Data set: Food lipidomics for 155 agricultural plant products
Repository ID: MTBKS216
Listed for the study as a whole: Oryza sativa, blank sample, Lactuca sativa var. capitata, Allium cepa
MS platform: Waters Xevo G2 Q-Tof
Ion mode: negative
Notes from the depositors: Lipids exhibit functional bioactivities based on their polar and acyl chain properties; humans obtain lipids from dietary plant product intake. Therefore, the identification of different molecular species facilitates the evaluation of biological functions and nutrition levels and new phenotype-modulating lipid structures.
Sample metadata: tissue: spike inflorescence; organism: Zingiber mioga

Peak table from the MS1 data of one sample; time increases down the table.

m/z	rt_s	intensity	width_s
693.4537	708	2.9e2	2
123.0565	709	2.7e2	3
699.4960	709	4.3e2	5
159.9815	709	2.9e2	3
672.4730	710	5.0e2	4
322.7163	710	4.1e2	2
299.2020	710	9.7e2	5
197.8095	710	7.0e2	10
320.7203	710	5.3e2	1
195.8090	710	3.8e2	4
320.2271	710	2.7e2	3
187.9427	710	6.6e2	1
318.7203	711	2.9e2	2
158.8909	711	2.6e2	2
142.8808	711	3.8e2	1
699.4894	712	4.1e2	1
698.4882	712	4.3e2	4
106.0371	712	2.8e2	1
146.9660	712	6.1e2	2
322.7112	712	4.1e2	3
693.4458	712	4.0e2	3
107.0281	713	4.1e2	1
696.4675	713	6.0e2	3
109.0409	714	7.3e2	7
693.4523	714	3.6e2	2
673.4778	714	6.0e2	2
320.7141	714	6.8e2	2
144.9214	715	3.7e2	2
756.4509	715	2.8e2	2
195.8103	716	6.8e2	4
182.8371	716	2.7e2	2
144.8822	717	7.0e2	1
221.8440	717	3.4e2	2
199.8032	717	5.4e2	3
697.4845	717	4.6e2	3
699.5016	717	4.0e2	5
142.8835	717	5.6e2	1
669.4450	717	7.3e2	2
219.8444	717	5.0e2	3
187.9451	717	3.2e2	2
